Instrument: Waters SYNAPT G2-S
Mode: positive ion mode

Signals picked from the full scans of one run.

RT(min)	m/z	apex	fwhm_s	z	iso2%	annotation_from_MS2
2.14	288.181	4.8e4	21	-	-
2.14	153.055	4.6e4	17	-	-
2.14	125.060	2.0e4	17	-	-
2.14	134.097	1.6e4	29	-	-
2.14	116.071	1.4e4	26	-	-
2.14	427.193	1.3e4	12	-	-
2.14	195.065	1.0e4	21	-	-
2.14	346.222	1.0e4	21	-	-
2.14	151.076	7.5e3	21	-	-
2.14	214.088	5.6e3	29	-	-
2.20	197.129	3.6e4	13	-	-
2.20	177.055	2.5e4	17	-	-
2.20	192.066	1.7e4	21	-	-
2.20	393.079	1.1e4	21	-	-
2.20	149.060	9.1e3	17	-	-
2.20	147.045	5.7e3	50	-	-
2.28	395.094	7.2e4	17	-	-
2.28	134.061	6.2e4	17	-	-
2.28	137.060	2.9e4	21	-	-
2.28	179.070	2.4e4	21	-	-
2.28	285.085	8.3e3	21	-	-
2.28	197.081	7.8e3	17	-	-
2.28	330.191	7.1e3	17	-	-
2.28	337.091	5.6e3	29	-	-
2.34	130.051	1.7e6	12	-	-
2.34	287.101	1.6e6	12	-	-
2.34	265.118	1.1e6	12	-	-	C13H16N2O4 [M+H]+
2.34	136.076	2.4e5	17	-	-
2.34	129.067	2.2e5	12	-	-
2.34	247.108	1.7e5	24	-	-
2.34	147.077	1.2e5	12	-	-
2.34	183.081	1.3e4	21	-	-
2.34	199.076	1.1e4	21	-	-
2.34	300.180	9.6e3	21	-	-
2.34	174.055	7.0e3	25	-	-
2.42	437.142	6.8e5	16	1	-
2.42	203.107	3.1e5	16	-	-
2.42	157.102	1.7e5	16	-	-	C12H13+
2.42	213.091	1.3e5	12	-	-
2.42	243.134	5.5e4	25	-	-
2.42	175.112	4.6e4	16	-	-
2.42	226.108	2.8e4	12	-	-
2.42	118.066	2.6e4	16	-	-
2.42	262.112	2.1e4	29	-	-
2.42	141.070	1.9e4	16	-	-
2.42	117.070	1.6e4	16	-	-
2.42	379.139	1.4e4	16	-	-
2.42	152.063	1.4e4	21	-	-
2.42	105.034	1.4e4	16	-	-
2.42	128.063	1.2e4	16	-	-
2.42	133.065	1.0e4	21	-	-
2.42	225.124	9.8e3	17	-	-
2.42	115.055	9.5e3	16	-	-
2.42	105.070	8.1e3	16	-	-
2.42	181.065	8.1e3	16	-	-
2.42	153.070	7.9e3	16	-	-
2.42	397.149	7.5e3	16	-	-
2.42	165.055	6.6e3	21	-	-
2.42	193.086	5.5e3	16	-	-
2.42	231.063	5.3e3	41	-	-
2.48	130.066	8.3e4	17	-	-
2.48	177.055	4.0e4	17	-	-
2.48	158.061	1.7e4	32	-	-
2.48	395.131	9.2e3	24	-	-
2.48	326.196	8.5e3	20	-	-
2.48	425.177	8.3e3	29	-	-
2.48	267.121	6.8e3	53	-	-
2.48	281.099	5.7e3	20	-	-
2.54	292.158	7.2e4	12	-	-
2.54	283.115	2.8e4	24	-	-
2.54	407.095	1.9e4	37	-	-
2.54	316.212	1.0e4	16	-	-
2.54	163.076	7.4e3	16	-	-
2.62	225.110	2.5e5	17	-	-
2.62	302.196	5.1e4	17	1	-
2.62	146.061	3.4e4	17	-	-
2.62	135.045	2.4e4	17	-	-
2.62	239.089	2.4e4	12	-	-
2.62	389.123	1.7e4	25	-	-
2.62	350.087	1.6e4	24	-	-
2.62	149.097	1.3e4	17	-	-
2.62	367.137	7.1e3	17	-	-
2.62	249.111	5.8e3	37	-	-
2.62	269.136	5.8e3	29	-	-
2.62	443.192	5.7e3	25	-	-
2.62	379.100	5.5e3	13	-	-
2.68	369.152	1.7e5	20	-	-
2.68	451.121	9.9e4	17	1	10
2.68	130.050	3.8e4	17	-	-
2.68	411.128	3.0e4	17	-	-
2.68	211.144	2.1e4	34	-	-
2.68	207.102	1.4e4	17	-	-
2.68	393.117	8.4e3	25	-	-
2.68	193.122	6.9e3	17	-	-
2.68	135.117	6.4e3	17	-	-
2.68	189.092	6.4e3	17	-	-
2.68	405.115	6.2e3	20	-	-
2.76	328.212	1.1e4	33	1	-
2.76	259.097	8.9e3	12	-	-
2.76	229.086	7.8e3	20	-	-
2.76	387.126	6.4e3	17	-	-
2.76	238.107	5.2e3	29	-	-
2.82	374.084	1.8e5	17	-	-
2.82	130.066	1.7e5	17	1	-
2.82	176.071	7.0e4	29	-	-	C10H10NO2+
2.82	235.169	6.7e4	13	-	-
2.82	445.145	2.5e4	12	-	-
2.82	451.193	2.2e4	17	1	-
2.82	177.128	2.1e4	17	-	-
2.82	199.022	2.0e4	17	-	-
2.82	429.211	1.2e4	24	-	-
2.82	237.074	9.8e3	13	-	-
2.82	373.147	6.7e3	20	-	-
2.82	217.159	6.5e3	29	-	-
2.90	167.071	9.7e3	20	-	-
2.96	397.110	3.5e4	12	-	-
2.96	383.131	1.8e4	33	1	-
2.96	221.079	1.8e4	25	-	-
2.96	163.076	7.2e3	17	-	-
3.02	279.132	2.8e5	12	-	-
3.02	257.150	1.9e5	20	-	-
3.02	130.050	2.1e4	15	-	-
3.02	344.207	1.8e4	12	1	-
3.02	191.107	9.5e3	15	-	-
3.02	120.081	6.9e3	15	-	-
3.02	173.096	5.6e3	15	-	-
3.02	265.105	5.5e3	20	-	-
3.02	471.219	5.3e3	20	-	-
3.10	316.212	3.4e4	20	-	-
3.10	239.089	9.1e3	17	-	-
3.10	399.126	6.8e3	20	-	-
3.10	211.131	6.0e3	25	-	-
3.10	467.152	5.7e3	13	-	-
3.10	123.081	5.5e3	17	-	-
3.16	261.110	8.4e4	17	-	-
3.16	448.196	4.6e4	28	-	-
3.16	203.107	3.6e4	12	-	-	C13H15O2+
3.16	213.091	2.5e4	28	-	-
3.16	157.102	2.5e4	12	-	-
3.16	423.162	1.8e4	17	-	-
3.16	469.168	8.0e3	17	-	-
3.16	225.110	7.1e3	17	-	-
3.16	381.116	6.5e3	13	-	-
3.16	223.095	5.2e3	37	-	-
3.24	175.112	1.1e4	12	-	-
3.24	449.177	1.1e4	24	-	-
3.24	133.102	9.2e3	17	-	-
3.29	463.157	3.9e4	17	-	-
3.29	247.133	1.3e4	17	-	-
3.29	291.131	7.9e3	13	-	-
3.29	427.157	6.9e3	25	1	-
3.29	120.081	6.9e3	20	-	-
3.29	407.130	5.7e3	20	1	-
3.37	345.152	1.2e5	20	-	-
3.37	272.186	1.1e5	15	-	-
3.37	330.228	3.8e4	15	1	-
3.37	483.147	3.2e4	32	-	-
3.37	437.141	3.0e4	15	1	-
3.37	267.122	2.0e4	20	-	-
3.37	361.128	6.9e3	17	-	-
3.37	473.199	6.1e3	15	-	-
3.37	177.055	6.0e3	20	-	-
3.37	379.138	5.8e3	15	-	-
3.37	307.115	5.4e3	24	-	-
3.43	284.186	6.7e4	17	1	-
3.43	385.147	4.8e4	17	1	6
3.43	209.115	9.1e3	28	-	-
3.43	424.165	7.5e3	17	-	-
3.49	403.136	1.2e5	15	1	-
3.49	443.128	1.3e4	49	-	-
3.49	183.081	8.1e3	45	-	-
3.49	328.212	7.2e3	15	-	-
3.57	346.223	3.4e4	20	-	-
3.57	462.233	9.5e3	24	1	-
3.63	225.111	8.5e3	20	-	-
3.63	130.051	7.4e3	17	-	-
3.63	367.137	5.4e3	25	-	-
3.71	205.122	3.3e4	13	1	-	C13H17O2+
3.71	437.141	3.1e4	12	1	-
3.71	393.117	1.3e4	17	-	-
3.71	841.285	9.1e3	22	1	-
3.71	211.076	7.3e3	20	-	-
3.71	147.080	7.2e3	25	-	-
3.71	394.034	7.0e3	29	-	-
3.71	379.138	6.9e3	20	-	-
3.71	397.148	5.9e3	24	-	-
3.71	333.132	5.6e3	29	-	-
3.77	421.147	2.0e6	17	1	3
3.77	363.144	1.6e6	17	1	2
3.77	159.117	8.3e5	17	1	-
3.77	381.154	3.4e5	17	1	-
3.77	819.303	2.8e5	22	1	10
3.77	345.133	9.6e4	17	1	-
3.77	437.120	7.8e4	17	1	8
3.77	403.136	7.3e4	17	-	-
3.77	117.070	6.3e4	17	1	-
3.77	281.117	5.8e4	17	1	-
3.77	299.128	5.8e4	17	1	-
3.77	271.133	5.5e4	17	1	-
3.77	327.123	4.7e4	17	1	-
3.77	816.294	4.0e4	34	2	-
3.77	253.122	3.8e4	17	-	-
3.77	199.112	3.2e4	17	-	-
3.77	617.216	3.2e4	22	2	-
3.77	483.147	3.1e4	17	-	-
3.77	317.138	2.5e4	17	1	-
3.77	283.132	2.4e4	25	-	-
3.77	115.055	2.3e4	17	-	-
3.77	201.128	2.1e4	17	-	-
3.77	265.122	2.1e4	20	-	-
3.77	129.070	2.1e4	20	-	-
3.77	171.117	2.0e4	17	-	-
3.77	267.122	1.8e4	17	-	-
3.77	131.086	1.6e4	17	-	-
3.77	835.270	1.6e4	22	1	16
3.77	416.191	1.4e4	25	-	-
3.77	608.210	1.4e4	34	-	-
3.77	237.128	1.3e4	25	-	-
3.77	225.127	1.2e4	20	-	-
3.77	309.112	1.2e4	25	-	-
3.77	400.127	1.2e4	25	2	-
3.77	183.117	1.0e4	17	-	-
3.77	255.138	9.8e3	20	-	-
3.77	263.107	9.2e3	25	-	-
3.77	235.112	9.0e3	20	-	-
3.77	219.060	8.3e3	20	-	-
3.77	141.070	8.1e3	17	-	-
3.77	210.054	7.9e3	20	2	-
3.77	377.090	7.8e3	16	-	-
3.77	213.127	7.0e3	20	-	-
3.77	391.122	6.7e3	29	2	-
3.77	130.066	6.6e3	37	-	-
3.77	145.065	6.3e3	17	-	-
3.77	307.115	6.2e3	17	-	-
3.77	215.107	6.2e3	25	-	-
3.77	118.065	6.1e3	29	-	-
3.77	197.133	6.0e3	12	-	-
3.77	187.112	6.0e3	17	-	-
3.77	293.138	5.9e3	36	-	-
3.77	207.102	5.3e3	34	-	-
3.77	211.112	5.3e3	17	-	-
3.77	165.070	5.3e3	37	-	-
3.85	383.131	5.4e4	16	-	-
3.85	407.167	1.7e4	20	1	-
3.85	349.127	1.4e4	16	-	-
3.85	833.280	9.2e3	16	-	-
3.85	302.196	8.7e3	16	1	-
3.85	344.243	8.4e3	12	-	-
3.85	473.198	7.8e3	20	-	-
3.85	274.201	6.5e3	25	-	-
3.85	207.100	6.3e3	20	-	-
3.85	387.161	5.7e3	16	-	-
3.91	417.115	3.4e4	12	1	-
3.91	131.049	3.2e4	17	-	-
3.91	259.095	2.8e4	12	1	-
3.91	233.117	1.9e4	21	-	-
3.91	103.055	1.8e4	17	-	-
3.91	275.089	1.1e4	16	-	-
3.91	189.091	9.2e3	29	1	-
3.91	251.126	8.4e3	21	-	-
3.91	425.143	7.9e3	34	-	-
3.97	433.109	1.7e4	29	1	-
4.05	421.146	1.5e6	17	1	-
4.05	159.117	1.3e6	17	1	1
4.05	205.122	7.3e5	13	1	2
4.05	117.070	4.7e5	13	1	-
4.05	163.076	4.3e5	13	1	2
4.05	245.115	3.6e5	13	1	-
4.05	381.154	1.2e5	17	1	-
4.05	107.050	1.1e5	13	-	-
4.05	115.055	1.1e5	13	-	-
4.05	131.086	9.2e4	13	1	-
4.05	416.191	9.1e4	13	-	-
4.05	147.081	8.6e4	13	-	-
4.05	129.070	8.4e4	17	1	-
4.05	317.138	7.1e4	17	1	-
4.05	177.091	6.8e4	13	-	-
4.05	299.127	6.7e4	17	-	-
4.05	128.062	5.9e4	17	-	-
4.05	119.086	4.9e4	17	-	-
4.05	597.178	4.1e4	16	-	-
4.05	183.117	4.0e4	17	-	-
4.05	187.112	3.5e4	13	-	-
4.05	281.117	3.5e4	17	1	-
4.05	399.164	2.4e4	17	-	-
4.05	169.101	2.4e4	13	-	-
4.05	819.302	2.2e4	25	-	-
4.05	116.060	2.2e4	20	-	-
4.05	201.127	2.1e4	17	-	-
4.05	157.101	2.0e4	17	-	-
4.05	263.106	1.8e4	17	-	-
4.05	105.070	1.7e4	17	-	-
4.05	438.124	1.7e4	22	1	-
4.05	253.122	1.6e4	17	-	-
4.05	144.093	1.4e4	17	-	-
4.05	141.070	1.3e4	17	-	-
4.05	155.086	1.3e4	21	-	-
4.05	135.081	1.3e4	13	-	-
4.05	145.065	1.2e4	17	-	-
4.05	143.086	1.2e4	17	-	-
4.05	171.117	1.1e4	17	-	-
4.05	195.117	1.1e4	21	-	-
4.05	225.127	1.1e4	21	-	-
4.05	153.070	1.0e4	17	-	-
4.05	223.112	9.7e3	25	-	-
4.05	142.078	9.5e3	20	-	-
4.05	335.148	9.4e3	17	-	-
4.05	168.081	7.8e3	17	-	-
4.05	152.062	7.8e3	21	-	-
4.05	154.078	7.6e3	29	-	-
4.05	211.112	7.1e3	17	-	-
4.05	127.054	6.6e3	17	-	-
4.05	229.122	6.1e3	17	-	-
4.05	309.111	6.0e3	17	-	-
4.05	237.128	5.9e3	17	-	-
4.05	167.086	5.5e3	20	-	-
4.11	177.128	4.6e4	17	1	-
4.11	833.281	3.4e4	12	1	12
4.11	141.019	1.4e4	42	-	-
4.11	171.081	9.1e3	29	-	-
4.11	688.178	6.5e3	22	-	-
4.11	631.196	6.3e3	24	2	-
4.11	217.086	5.3e3	41	-	-
4.11	416.121	5.2e3	21	-	-
4.19	495.183	7.2e4	13	-	-
4.19	509.162	5.4e4	41	-	-
4.19	213.091	4.1e4	17	-	-
4.19	349.128	2.6e4	17	1	-
4.19	317.069	1.4e4	21	1	-
4.19	638.184	1.2e4	13	-	-
4.19	161.060	1.2e4	25	-	-
4.19	265.105	9.5e3	22	-	-
4.19	432.117	7.0e3	25	2	-
4.19	455.190	5.8e3	22	-	-
4.19	319.151	5.5e3	22	-	-
4.25	435.126	1.9e6	13	1	-
4.25	395.133	9.4e5	13	1	3
4.25	191.107	7.5e5	13	1	1	C12H15O2+
4.25	847.261	3.7e5	13	1	4
4.25	377.123	1.4e5	17	1	4
4.25	359.112	1.1e5	13	1	-
4.25	145.102	8.8e4	17	1	-
4.25	173.096	5.0e4	21	-	-
4.25	331.118	4.1e4	21	1	-
4.25	303.122	2.4e4	13	-	-
4.25	313.107	2.0e4	13	1	-
4.25	226.049	1.7e4	21	2	-
4.25	341.101	1.1e4	21	-	-
4.25	201.091	9.2e3	13	-	-
4.25	391.069	7.7e3	17	-	-
4.39	274.201	3.6e4	20	-	-
4.39	267.120	5.3e3	24	-	-
4.45	369.152	1.0e6	16	1	-
4.45	271.165	2.9e5	12	-	-
4.45	311.149	1.4e5	16	-	-
4.45	130.050	5.9e4	12	-	-
4.45	254.139	4.8e4	16	1	-
4.45	265.144	3.5e4	16	-	-
4.45	135.117	3.4e4	16	-	-
4.45	129.068	3.2e4	16	-	-
4.45	147.077	3.0e4	16	-	-
4.45	385.125	2.5e4	20	-	-
4.45	107.086	2.3e4	12	-	-
4.45	153.128	2.2e4	16	-	-
4.45	125.097	2.1e4	20	-	-
4.45	247.133	2.0e4	16	-	-
4.45	193.121	1.6e4	16	-	-
4.45	275.128	1.5e4	16	-	-
4.45	283.154	1.5e4	17	-	-
4.45	797.252	1.2e4	32	-	-
4.45	295.153	1.0e4	29	-	-
4.45	253.155	9.3e3	20	-	-
4.45	413.143	6.5e3	25	-	-
4.45	257.117	6.4e3	16	-	-
4.45	229.122	6.3e3	37	-	-
4.45	118.066	6.1e3	20	-	-
4.53	435.126	1.5e6	17	1	-
4.53	219.102	8.6e5	17	1	1	C13H15O3+
4.53	177.128	5.2e5	17	1	-
4.53	259.094	4.3e5	17	1	1
4.53	191.107	4.3e5	17	1	-	C12H15O2+
4.53	159.117	3.7e5	17	1	-
4.53	421.147	3.2e5	17	-	-
4.53	117.070	2.5e5	17	1	-
4.53	145.102	1.7e5	17	1	-
4.53	163.076	1.3e5	17	1	-
4.53	430.171	1.2e5	17	1	3
4.53	451.099	9.0e4	17	1	10
4.53	245.115	7.4e4	17	1	-
4.53	115.055	5.8e4	17	-	-
4.53	119.086	4.8e4	17	-	-
4.53	107.050	4.5e4	17	-	-
4.53	205.122	3.7e4	17	-	-
4.53	297.144	3.0e4	20	-	-
4.53	237.112	3.0e4	17	1	-
4.53	131.086	2.4e4	17	-	-
4.53	399.164	2.0e4	20	-	-
4.53	155.086	2.0e4	17	1	-
4.53	429.173	2.0e4	24	-	-
4.53	128.063	2.0e4	17	-	-
